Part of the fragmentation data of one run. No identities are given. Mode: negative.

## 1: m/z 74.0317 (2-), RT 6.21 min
strong (>30%): 74.032

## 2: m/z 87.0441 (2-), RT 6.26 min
strong (>30%): 87.044
weak (<5%): 75.268 75.311 75.367 78.600 82.202

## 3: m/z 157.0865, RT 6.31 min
strong (>30%): 157.087
weak (<5%): 94.923

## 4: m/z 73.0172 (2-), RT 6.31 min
strong (>30%): 73.029

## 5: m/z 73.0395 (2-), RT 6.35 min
strong (>30%): 73.029

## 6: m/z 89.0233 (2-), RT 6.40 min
strong (>30%): 89.023
weak (<5%): 59.012 66.290 70.699 71.924 72.045 72.082 75.128 75.184 75.228 81.911 86.366 94.589 96.227 107.887

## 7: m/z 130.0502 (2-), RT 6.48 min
strong (>30%): 88.039
medium (5-30%): 74.024 130.050

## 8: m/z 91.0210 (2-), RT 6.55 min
strong (>30%): 74.990 93.000
medium (5-30%): 59.966 75.961 91.021

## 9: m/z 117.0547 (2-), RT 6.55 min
strong (>30%): 71.049 117.055
medium (5-30%): 57.033 99.044 115.039
weak (<5%): 73.065 81.361 81.376 86.362 103.402 121.786

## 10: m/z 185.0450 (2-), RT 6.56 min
strong (>30%): 125.024 185.045
medium (5-30%): 55.018 59.013 83.013 85.029 87.008 99.044 111.008 113.023 123.044 125.035 142.062 143.034 167.035
weak (<5%): 57.033 71.013 73.028 81.034 86.361 93.045 98.012 113.034 115.039 132.965 141.019 141.056 155.087

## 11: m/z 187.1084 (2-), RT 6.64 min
strong (>30%): 130.087 143.118 187.109
medium (5-30%): 73.040
weak (<5%): 58.029 84.044 144.066

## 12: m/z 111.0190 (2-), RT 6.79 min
strong (>30%): 111.019
weak (<5%): 54.129 75.043 75.065 75.076 75.081 75.101 75.148 78.460 81.894 82.051 82.056 85.813 85.912 105.894 107.881 127.745

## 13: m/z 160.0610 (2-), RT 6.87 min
strong (>30%): 74.024 116.035
medium (5-30%): 70.029 72.045 98.024 98.060 116.050 130.050 160.061

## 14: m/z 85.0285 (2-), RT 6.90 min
strong (>30%): 55.018 57.034 85.029
medium (5-30%): 58.951 64.417 69.201 70.697 71.013 72.180 75.356 78.592 82.370 90.368 96.226 104.821

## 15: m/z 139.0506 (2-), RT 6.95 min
strong (>30%): 139.050 155.389
medium (5-30%): 53.764 54.126 58.936 68.915 74.821 75.113 77.876 77.941 78.208 78.389 82.464 86.059 86.363 90.161 118.064 121.040 133.222 145.511 158.135 159.071

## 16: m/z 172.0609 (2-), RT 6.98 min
strong (>30%): 84.045 172.061
medium (5-30%): 126.055 128.071
weak (<5%): 110.024 110.060 130.050 154.014

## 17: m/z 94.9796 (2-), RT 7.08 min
strong (>30%): 76.969 94.980

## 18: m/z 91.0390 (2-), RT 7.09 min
strong (>30%): 59.013 74.990 93.000
medium (5-30%): 59.966
weak (<5%): 75.961 89.023

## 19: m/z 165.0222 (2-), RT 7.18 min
strong (>30%): 101.024 148.048 165.023
medium (5-30%): 72.008 72.992 147.045 149.999
weak (<5%): 63.961 73.011 76.969 79.956 87.008

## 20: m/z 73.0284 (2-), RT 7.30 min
strong (>30%): 73.029
weak (<5%): 54.123 75.522 77.940 86.121

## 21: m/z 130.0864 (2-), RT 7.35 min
strong (>30%): 130.087
weak (<5%): 86.361

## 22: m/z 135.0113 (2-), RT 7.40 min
strong (>30%): 63.961 76.969 79.956 92.024
medium (5-30%): 53.205 54.122 58.932 60.974 65.013 69.213 71.012 72.165 73.028 75.287 77.937 78.671 79.961 82.346 85.028 94.905 96.220 104.849 107.870 121.772 133.178 150.213

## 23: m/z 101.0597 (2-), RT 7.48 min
strong (>30%): 101.060
medium (5-30%): 56.995 60.992
weak (<5%): 55.953 58.933 59.870 64.411 66.458 69.128 72.188 72.338 72.343 75.449 86.451 95.182 107.876

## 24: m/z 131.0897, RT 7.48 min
strong (>30%): 131.090
medium (5-30%): 85.065

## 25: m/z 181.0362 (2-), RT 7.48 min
strong (>30%): 181.037
medium (5-30%): 138.030
weak (<5%): 69.008 83.024 96.019 109.040 110.035 122.023 123.007 133.377 135.044 136.034 156.041 163.040 164.029 166.012

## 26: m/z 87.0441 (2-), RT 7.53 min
strong (>30%): 87.044
weak (<5%): 61.320 66.523 66.527 69.218 70.692 75.222 75.243 75.351 77.889 77.934 78.642 78.814 82.376 90.480 90.487 95.338 96.217

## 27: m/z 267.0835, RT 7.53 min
strong (>30%): 61.987 151.026 204.088
medium (5-30%): 108.020

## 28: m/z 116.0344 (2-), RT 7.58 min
strong (>30%): 74.024
medium (5-30%): 72.045 116.035

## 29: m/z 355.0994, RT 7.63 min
strong (>30%): 61.987 89.023 292.105
medium (5-30%): 83.013 142.050 202.072

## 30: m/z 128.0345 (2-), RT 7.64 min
strong (>30%): 128.035
weak (<5%): 78.933 82.029 84.044 86.363 89.172 96.228 99.959 121.788 121.845 133.212

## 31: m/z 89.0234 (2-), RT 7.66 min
strong (>30%): 89.023
weak (<5%): 50.503 59.012 64.410 65.890 70.691 71.013 74.640 74.851 74.856 74.874 74.879 77.937 78.184 78.216 78.221 81.813 81.818 81.839 81.844 85.663 87.008 94.220 94.228 94.253 96.220 104.145 107.873

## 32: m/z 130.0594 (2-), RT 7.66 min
strong (>30%): 84.081

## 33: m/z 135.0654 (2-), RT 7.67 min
strong (>30%): 73.028 87.044
medium (5-30%): 54.122 57.033 57.162 59.013 69.033 71.013 75.243 75.248 76.969 78.627 78.799 79.956 82.240 82.244 85.028 86.073 86.117 90.259 90.264 94.633 107.869 117.054 124.094 129.766 133.016 135.065

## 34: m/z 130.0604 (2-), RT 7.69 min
strong (>30%): 84.080

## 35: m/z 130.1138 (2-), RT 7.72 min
strong (>30%): 130.087

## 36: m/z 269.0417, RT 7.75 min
strong (>30%): 61.987
medium (5-30%): 206.046
weak (<5%): 162.055

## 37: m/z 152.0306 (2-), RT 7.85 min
strong (>30%): 96.959
medium (5-30%): 59.013 79.956 245.049
weak (<5%): 95.951 108.045

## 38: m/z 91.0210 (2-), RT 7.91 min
strong (>30%): 74.990 93.000
medium (5-30%): 59.013 59.966 91.021
weak (<5%): 75.961

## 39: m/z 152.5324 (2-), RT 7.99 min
strong (>30%): 96.959
medium (5-30%): 59.013 79.956 97.958 98.955 246.053 247.045
weak (<5%): 60.016 98.963 245.048

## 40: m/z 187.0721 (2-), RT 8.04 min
strong (>30%): 58.029 125.024 125.071 127.051 145.061 169.062 187.072
medium (5-30%): 85.029 128.034 143.082 157.061
weak (<5%): 74.729 78.087 81.676 85.518 99.044 101.071 109.028 113.071 183.978

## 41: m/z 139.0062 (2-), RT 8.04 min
strong (>30%): 79.956 139.006
medium (5-30%): 80.037 80.964 95.061 121.040

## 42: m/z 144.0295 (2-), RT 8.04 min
strong (>30%): 82.029 126.019
medium (5-30%): 144.029
weak (<5%): 72.044

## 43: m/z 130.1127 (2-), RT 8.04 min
strong (>30%): 130.087

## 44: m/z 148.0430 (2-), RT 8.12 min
strong (>30%): 100.040 148.043
medium (5-30%): 51.306 54.123 58.933 64.412 75.195 75.227 77.939 78.575 78.608 78.750 82.146 82.294 82.335 86.102 86.110 86.357 99.515 107.873 121.776 138.405 155.467
weak (<5%): 70.691

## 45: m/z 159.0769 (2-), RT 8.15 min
strong (>30%): 88.039 159.077
medium (5-30%): 87.055 115.076 115.087
weak (<5%): 72.044 98.060

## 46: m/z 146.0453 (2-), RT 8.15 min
strong (>30%): 74.024 84.044 116.035 146.045
medium (5-30%): 70.029 78.604 78.609 82.219 82.252 86.090 98.024 104.034 133.102
weak (<5%): 63.796 69.085 72.054 75.152 75.222 78.490 78.634 82.139 82.156 82.225 86.359 90.240 94.699 138.562 155.264

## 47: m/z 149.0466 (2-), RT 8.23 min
strong (>30%): 77.940 93.044 107.876 134.048 149.045
medium (5-30%): 58.934 71.418 74.019 78.277 81.801 82.010 85.739 97.121 121.076 126.231 131.061 133.613

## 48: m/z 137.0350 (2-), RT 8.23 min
strong (>30%): 93.045
medium (5-30%): 137.035
weak (<5%): 66.034

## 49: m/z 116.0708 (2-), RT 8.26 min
strong (>30%): 116.071
weak (<5%): 58.930 72.193 82.119 82.336 82.369 90.318 96.215 101.994 107.865 107.872 121.774 133.425

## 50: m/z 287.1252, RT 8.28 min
strong (>30%): 59.013 89.023 149.072
medium (5-30%): 71.013 107.061 139.039 179.082 191.083 287.122
weak (<5%): 72.992 135.055 197.093 239.103

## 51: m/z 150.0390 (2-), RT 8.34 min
strong (>30%): 150.039
medium (5-30%): 54.116 55.332 58.925 70.682 75.215 75.436 75.456 75.517 78.726 82.299 82.447 82.452 82.545 86.333 86.346 90.495 94.886 107.854 121.760 125.541 133.440 155.649 159.038 168.940

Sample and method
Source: Homo sapiens
Mass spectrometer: Thermo Q Exactive HF hybrid Orbitrap
Preparation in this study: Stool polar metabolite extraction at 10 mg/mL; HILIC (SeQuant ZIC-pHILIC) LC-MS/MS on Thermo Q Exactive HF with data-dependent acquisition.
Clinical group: not peanut allergic (tolerant)
Material: feces
Sample: allergic infant: Tolerant 8 yrs; chromatography: HILIC; SeQuant ZIC-pHILIC (150 x 2.1 mm,5um)
Title: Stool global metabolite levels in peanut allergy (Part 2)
